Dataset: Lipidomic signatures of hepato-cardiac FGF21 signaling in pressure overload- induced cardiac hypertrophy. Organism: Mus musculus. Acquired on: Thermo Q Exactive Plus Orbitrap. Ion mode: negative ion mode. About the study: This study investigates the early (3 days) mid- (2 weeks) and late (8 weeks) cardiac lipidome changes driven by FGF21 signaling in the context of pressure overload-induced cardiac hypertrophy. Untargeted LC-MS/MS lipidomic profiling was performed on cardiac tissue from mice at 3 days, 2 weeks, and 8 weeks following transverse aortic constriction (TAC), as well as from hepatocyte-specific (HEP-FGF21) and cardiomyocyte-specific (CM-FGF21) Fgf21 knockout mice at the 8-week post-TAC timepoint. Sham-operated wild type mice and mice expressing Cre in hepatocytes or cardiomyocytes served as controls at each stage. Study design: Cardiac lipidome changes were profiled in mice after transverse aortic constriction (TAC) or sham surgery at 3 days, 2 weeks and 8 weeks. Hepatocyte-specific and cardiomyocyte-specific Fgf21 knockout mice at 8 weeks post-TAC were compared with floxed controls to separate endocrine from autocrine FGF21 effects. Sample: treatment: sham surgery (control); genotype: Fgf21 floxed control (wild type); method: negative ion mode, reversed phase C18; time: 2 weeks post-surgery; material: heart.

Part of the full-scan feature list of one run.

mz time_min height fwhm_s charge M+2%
565.049 5.38 8.1e4 76 - -
537.018 5.38 7.9e4 84 - -
379.021 5.38 7.5e4 26 - -
190.993 5.38 6.8e4 71 - -
221.004 5.38 6.3e4 61 - -
219.004 5.38 6.2e4 90 - -
790.504 5.39 2.2e5 8 1 -
162.892 5.39 1.8e5 14 - -
262.995 5.39 1.0e5 81 - -
230.988 5.39 9.8e4 7 - -
543.047 5.39 8.9e4 23 - -
289.012 5.39 8.7e4 49 - -
421.012 5.39 8.3e4 42 - -
525.056 5.39 8.0e4 30 - -
255.026 5.39 8.0e4 33 - -
529.068 5.39 7.6e4 4 - -
575.034 5.39 7.2e4 4 - -
347.034 5.39 7.1e4 21 - -
174.998 5.39 6.6e4 68 - -
545.043 5.39 6.6e4 22 - -
411.010 5.39 6.4e4 8 - -
211.001 5.39 6.4e4 4 - -
555.009 5.39 6.4e4 18 - -
1022.492 5.40 2.7e5 16 - -
192.988 5.40 1.3e5 86 - -
319.002 5.40 1.2e5 12 - -
401.006 5.40 1.1e5 23 - -
515.052 5.40 1.0e5 6 - -
519.027 5.40 9.4e4 13 - -
581.044 5.40 8.1e4 15 - -
639.029 5.40 7.8e4 32 - -
483.046 5.40 7.3e4 82 - -
449.007 5.40 6.7e4 25 - -
669.039 5.40 6.6e4 7 - -
860.418 5.40 6.3e4 6 - -
852.576 5.40 6.2e4 5 - -
591.047 5.40 6.2e4 57 - -
943.552 5.41 1.3e5 12 - -
305.023 5.41 1.0e5 39 - -
531.027 5.41 8.6e4 56 - -
637.050 5.41 7.0e4 10 - -
385.031 5.41 6.3e4 47 - -
344.998 5.41 6.2e4 40 - -
909.422 5.42 1.6e5 7 1 -
447.028 5.42 1.1e5 71 - -
593.043 5.42 8.4e4 11 - -
505.012 5.42 7.4e4 53 - -
611.071 5.42 7.0e4 18 - -
271.021 5.42 6.8e4 14 - -
263.015 5.42 6.4e4 22 - -
345.018 5.42 6.3e4 20 - -
659.052 5.42 6.3e4 9 - -
223.019 5.43 1.1e5 42 - -
235.000 5.43 1.0e5 98 - -
463.023 5.43 9.0e4 21 - -
579.028 5.43 8.0e4 84 - -
625.050 5.43 7.8e4 13 - -
185.002 5.43 7.8e4 71 - -
363.009 5.43 7.8e4 77 - -
473.005 5.43 7.6e4 84 - -
499.021 5.43 7.6e4 47 - -
281.006 5.43 7.6e4 73 - -
481.030 5.43 7.6e4 7 - -
581.024 5.43 7.3e4 21 - -
495.046 5.43 7.3e4 19 - -
381.019 5.43 7.0e4 10 - -
477.018 5.43 6.7e4 71 - -
351.045 5.43 6.6e4 71 - -
435.028 5.43 6.4e4 70 - -
413.006 5.44 8.6e4 66 - -
154.991 5.44 8.0e4 84 - -
549.037 5.44 7.7e4 14 - -
195.006 5.44 7.2e4 55 - -
313.012 5.44 7.1e4 84 - -
449.024 5.44 7.0e4 86 - -
377.025 5.44 6.9e4 32 - -
433.048 5.44 6.8e4 39 - -
247.020 5.44 6.4e4 40 - -
599.035 5.44 6.3e4 40 - -
595.023 5.44 6.2e4 21 - -
214.993 5.45 1.2e5 100 - -
187.977 5.45 1.0e5 17 - -
371.015 5.45 9.0e4 78 - -
274.996 5.45 8.0e4 104 - -
619.022 5.45 7.0e4 76 - -
291.007 5.46 1.5e5 41 - -
629.025 5.46 6.3e4 21 - -
186.998 5.47 1.2e5 82 - -
909.551 5.47 8.3e4 9 1 -
259.001 5.49 1.6e5 105 - -
418.997 5.49 6.5e4 18 - -
719.488 5.50 1.1e5 14 1 -
806.536 5.50 1.1e5 14 1 -
343.853 5.50 1.1e5 15 - -
782.498 5.50 8.8e4 10 - -
313.863 5.50 6.3e4 13 - -
431.033 5.51 7.7e4 23 - -
314.861 5.52 9.4e4 14 - -
467.014 5.52 7.0e4 19 - -
277.011 5.52 6.8e4 98 - -
305.003 5.52 6.7e4 13 - -
836.525 5.53 2.9e5 6 1 -
359.846 5.53 8.3e4 10 - -
403.022 5.54 8.5e4 22 - -
356.908 5.54 7.1e4 12 - -
207.004 5.55 7.2e4 92 - -
259.901 5.56 1.5e5 12 - -
226.994 5.56 1.4e5 107 - -
301.956 5.56 9.2e4 12 - -
267.006 5.56 8.8e4 67 - -
816.520 5.56 8.4e4 17 - -
392.839 5.56 6.4e4 11 - -
861.542 5.57 2.3e5 9 - -
788.525 5.57 1.2e5 5 1 -
332.827 5.57 1.2e5 11 - -
236.995 5.57 6.4e4 42 - -
215.845 5.58 2.9e5 11 - -
230.988 5.58 8.1e4 19 - -
234.983 5.58 6.2e4 42 - -
204.989 5.60 8.4e4 85 - -
327.008 5.60 6.7e4 14 - -
895.536 5.61 1.8e5 6 1 -
765.577 5.61 1.6e5 8 1 -
199.850 5.61 1.6e5 11 - -
323.014 5.61 1.5e5 100 - -
419.033 5.61 1.1e5 51 - -
828.520 5.61 9.4e4 10 1 -
245.004 5.61 7.1e4 6 - -
375.009 5.61 6.5e4 14 - -
229.861 5.61 6.3e4 10 - -
878.593 5.62 9.1e4 8 - -
180.972 5.62 7.9e4 58 - -
279.007 5.62 6.5e4 65 - -
985.476 5.63 1.2e5 8 1 -
920.440 5.63 1.1e5 9 1 -
202.856 5.63 1.1e5 11 - -
256.906 5.63 7.4e4 9 - -
169.007 5.63 6.6e4 66 - -
629.062 5.63 6.5e4 13 - -
198.864 5.64 2.2e5 11 - -
808.515 5.64 1.2e5 9 1 -
469.029 5.64 1.0e5 22 - -
583.040 5.64 9.6e4 70 - -
403.002 5.64 6.2e4 14 - -
245.004 5.65 1.1e5 5 - -
287.904 5.65 1.0e5 10 - -
308.998 5.65 8.8e4 19 - -
924.577 5.66 1.1e5 6 1 -
220.887 5.66 1.1e5 8 - -
353.025 5.66 1.1e5 30 - -
455.014 5.66 1.0e5 90 - -
832.551 5.66 9.3e4 9 1 -
497.025 5.66 9.0e4 91 - -
427.021 5.66 8.3e4 67 - -
1083.369 5.66 7.1e4 14 - -
243.953 5.66 6.4e4 8 - -
212.997 5.67 1.1e5 6 - -
1084.366 5.67 9.5e4 9 - -
389.006 5.67 7.3e4 100 - -
925.409 5.68 1.2e5 13 1 43
180.988 5.68 1.0e5 111 - -
1003.425 5.68 6.7e4 3 - -
769.503 5.69 2.9e5 8 1 13
937.443 5.70 2.2e5 11 - -
391.002 5.70 8.9e4 62 - -
295.001 5.70 7.7e4 103 - -
709.032 5.70 6.6e4 7 - -
317.003 5.70 6.6e4 16 - -
637.032 5.70 6.2e4 18 - -
808.551 5.71 1.4e5 12 1 -
932.400 5.71 7.1e4 9 - -
527.035 5.71 7.1e4 71 - -
621.038 5.71 7.0e4 40 - -
756.498 5.72 9.4e4 5 - -
445.032 5.72 9.2e4 8 - -
212.997 5.72 8.1e4 8 - -
485.025 5.72 7.6e4 64 - -
491.034 5.72 6.9e4 28 - -
535.022 5.72 6.5e4 102 - -
493.013 5.72 6.3e4 5 - -
884.440 5.74 1.4e5 5 1 -
381.020 5.74 9.1e4 16 - -
791.507 5.74 8.7e4 20 - -
196.985 5.74 7.3e4 9 - -
449.007 5.74 6.6e4 41 - -
800.525 5.75 1.4e5 9 1 -
627.029 5.75 8.6e4 22 - -
511.040 5.75 8.2e4 25 - -
495.029 5.75 7.9e4 43 - -
653.044 5.75 7.5e4 10 - -
481.013 5.75 7.2e4 69 - -
641.045 5.75 6.9e4 25 - -
509.044 5.75 6.7e4 20 - -
749.063 5.75 6.6e4 12 - -
854.496 5.76 1.7e5 12 1 -
218.988 5.76 1.4e5 9 - -
795.519 5.76 1.3e5 9 1 -
764.524 5.76 1.0e5 9 - -
413.026 5.76 9.3e4 39 - -
363.029 5.76 8.4e4 9 - -
559.041 5.76 7.7e4 47 - -
411.010 5.76 6.6e4 18 - -
649.032 5.76 6.4e4 12 - -
581.044 5.77 7.9e4 14 - -
244.985 5.77 7.8e4 5 - -
385.031 5.77 7.5e4 27 - -
525.019 5.77 6.7e4 32 - -
228.992 5.77 6.7e4 41 - -
222.884 5.77 6.7e4 6 - -
393.020 5.77 6.5e4 7 - -
585.019 5.77 6.5e4 16 - -
575.016 5.77 6.3e4 21 - -
744.498 5.78 1.3e5 8 - -
197.002 5.78 9.4e4 57 - -
567.029 5.78 8.9e4 17 - -
513.019 5.78 8.4e4 43 - -
563.016 5.78 6.9e4 41 - -
523.040 5.78 6.6e4 4 - -
938.445 5.78 6.6e4 10 - -
222.999 5.79 1.2e5 108 - -
551.033 5.79 9.0e4 90 - -
284.997 5.79 8.0e4 41 - -
298.996 5.79 7.8e4 112 - -
240.990 5.79 7.7e4 40 - -
545.026 5.79 6.8e4 54 - -
571.022 5.79 6.5e4 5 - -
561.019 5.79 6.4e4 19 - -
657.057 5.79 6.4e4 82 - -
445.012 5.80 9.0e4 61 - -
245.004 5.80 9.0e4 5 - -
193.086 5.80 6.7e4 52 - -
287.013 5.80 6.6e4 50 - -
964.538 5.80 6.4e4 8 1 -
998.492 5.80 6.2e4 8 - -
230.988 5.82 9.7e4 11 - -
289.012 5.82 9.1e4 26 - -
337.030 5.83 1.1e5 88 - -
999.491 5.83 1.1e5 10 1 -
973.476 5.83 9.3e4 7 - -
849.549 5.83 8.0e4 14 - -
397.011 5.83 6.8e4 36 - -
273.017 5.84 1.3e5 42 - -
212.997 5.84 9.7e4 7 - -
499.021 5.84 8.0e4 25 - -
385.012 5.85 6.8e4 34 - -
341.004 5.87 1.3e5 32 - -
377.005 5.87 6.4e4 28 - -
778.570 5.88 1.8e5 7 1 -
218.988 5.88 1.4e5 57 - -
257.005 5.88 8.1e4 106 - -
623.034 5.88 7.2e4 35 - -
686.478 5.88 6.8e4 8 - -
305.003 5.88 6.2e4 12 - -
202.856 5.89 1.2e5 8 - -
417.017 5.89 8.5e4 81 - -
216.992 5.89 8.2e4 90 - -
587.015 5.89 6.5e4 15 - -
198.864 5.90 2.3e5 7 - -
259.901 5.90 1.9e5 7 - -
215.845 5.90 1.8e5 10 - -
892.548 5.90 1.8e5 7 1 -
245.004 5.90 1.1e5 8 - -
615.046 5.90 8.6e4 80 - -
893.434 5.90 7.1e4 5 1 -
279.006 5.90 6.3e4 32 - -
834.567 5.91 1.7e5 9 1 -
276.992 5.91 9.2e4 85 - -
287.904 5.91 8.8e4 10 - -
301.956 5.91 8.6e4 11 - -
443.016 5.91 6.2e4 23 - -
199.850 5.92 1.2e5 10 - -
162.998 5.92 9.5e4 32 - -
848.426 5.92 9.0e4 7 - -
256.906 5.92 8.3e4 6 - -
238.995 5.92 8.1e4 65 - -
335.014 5.92 6.8e4 35 - -
784.514 5.92 6.7e4 19 - -
243.953 5.92 6.2e4 4 - -
865.571 5.93 7.7e4 10 - -
212.997 5.95 9.7e4 7 - -
401.043 5.95 7.2e4 27 - -
399.027 5.95 7.1e4 28 - -
381.000 5.95 6.9e4 27 - -
629.025 5.95 6.4e4 12 - -
200.118 5.96 1.4e5 56 - -
353.005 5.96 8.5e4 36 - -
332.998 5.96 8.1e4 17 - -
358.996 5.96 7.4e4 36 - -
331.003 5.96 6.8e4 88 - -
790.540 5.97 2.1e5 9 1 -
383.015 5.98 1.2e5 83 - -
803.555 5.98 8.1e4 8 - -
164.996 5.99 8.4e4 107 - -
451.003 5.99 7.4e4 32 - -
379.021 5.99 6.8e4 23 - -
249.016 5.99 6.8e4 91 - -
355.020 6.00 1.8e5 94 - -
248.999 6.00 7.8e4 103 - -
367.020 6.00 7.5e4 34 - -
976.493 6.01 2.1e5 12 1 -
940.538 6.01 2.0e5 9 1 -
437.023 6.01 1.1e5 69 - -
561.037 6.01 1.0e5 25 - -
365.005 6.01 7.8e4 34 - -
617.025 6.01 6.2e4 13 - -
885.551 6.02 1.2e5 9 1 -
230.988 6.02 1.0e5 7 - -
245.004 6.02 9.2e4 6 - -
816.534 6.02 8.3e4 11 - -
271.001 6.02 6.9e4 34 - -
253.010 6.02 6.4e4 19 - -
894.549 6.03 1.1e5 10 - -
767.544 6.03 1.0e5 7 - -
239.014 6.03 6.4e4 18 - -
288.992 6.03 6.4e4 5 - -
974.492 6.05 1.8e5 11 - -
766.540 6.05 1.2e5 8 - -
303.007 6.05 7.9e4 7 - -
268.986 6.05 7.7e4 106 - -
712.493 6.07 2.6e5 8 1 -
808.515 6.07 1.5e5 13 - -
895.552 6.07 7.2e4 9 - -
222.884 6.07 6.6e4 11 - -
836.524 6.08 7.3e4 5 - -
255.006 6.08 6.7e4 34 - -
503.015 6.08 6.5e4 20 - -
766.521 6.09 8.3e4 7 - -
773.525 6.09 7.3e4 11 - -
809.518 6.10 7.1e4 14 - -
897.551 6.10 6.9e4 10 - -
849.622 6.10 6.2e4 6 - -
529.031 6.12 1.0e5 85 - -
212.997 6.12 9.8e4 6 - -
245.004 6.12 8.5e4 17 - -
832.551 6.14 1.1e5 11 - -
252.990 6.14 7.6e4 64 - -
287.904 6.15 1.5e5 11 - -
320.998 6.15 7.8e4 23 - -
216.845 6.15 7.5e4 11 - -
961.454 6.15 7.3e4 6 - -
200.850 6.15 7.2e4 9 - -
643.041 6.16 7.2e4 74 - -
911.438 6.17 1.6e5 9 1 -
199.850 6.19 2.4e5 12 - -
212.997 6.19 9.0e4 5 - -
229.861 6.20 8.5e4 12 - -
491.342 6.21 1.9e5 6 1 -
401.881 6.21 9.3e4 10 - -
219.832 6.21 7.4e4 9 - -
780.519 6.21 7.2e4 11 - -
926.593 6.22 1.2e5 7 1 -
307.002 6.22 7.9e4 50 - -
230.988 6.23 8.0e4 12 - -
641.359 6.23 7.0e4 5 - -
244.917 6.23 6.8e4 17 - -
537.330 6.24 1.8e5 5 1 -
224.998 6.24 7.2e4 62 - -
210.916 6.24 7.0e4 14 - -
334.824 6.24 6.8e4 15 - -
332.827 6.25 1.9e5 14 - -
301.956 6.25 1.5e5 11 - -
359.846 6.25 1.4e5 13 - -
256.906 6.25 1.2e5 12 - -
358.848 6.25 8.0e4 15 - -
243.953 6.25 7.3e4 12 - -
199.864 6.25 7.2e4 8 - -
349.817 6.25 6.4e4 9 - -
259.901 6.26 3.0e5 11 - -
202.856 6.26 2.4e5 12 - -
212.997 6.26 8.4e4 7 - -
260.899 6.26 7.5e4 11 - -
322.798 6.26 6.8e4 11 - -
356.908 6.27 8.2e4 20 - -
871.444 6.29 2.3e5 4 1 -
161.912 6.29 1.7e5 5 - -
314.861 6.29 1.6e5 9 - -
298.866 6.29 1.0e5 8 - -
331.829 6.29 7.6e4 14 - -
213.910 6.29 7.1e4 9 - -
493.013 6.29 6.9e4 14 - -
874.434 6.30 2.6e5 5 1 -
847.535 6.30 2.2e5 11 - -
343.854 6.30 2.2e5 6 - -
473.283 6.30 2.1e5 7 - -
340.860 6.30 1.9e5 5 - -
820.551 6.30 1.3e5 8 1 -
845.428 6.30 1.2e5 3 - -
157.900 6.30 9.6e4 7 - -
866.593 6.30 9.2e4 10 - -
349.014 6.30 9.0e4 34 - -
902.593 6.30 7.6e4 9 - -
222.884 6.30 6.9e4 7 - -
297.868 6.30 6.8e4 5 - -
194.919 6.30 6.3e4 5 - -
467.014 6.30 6.2e4 35 - -
838.561 6.32 3.0e5 18 1 -
923.438 6.32 2.7e5 5 1 -
800.524 6.32 2.5e5 5 1 -
325.185 6.32 2.2e5 6 - -
862.434 6.32 2.2e5 5 - -
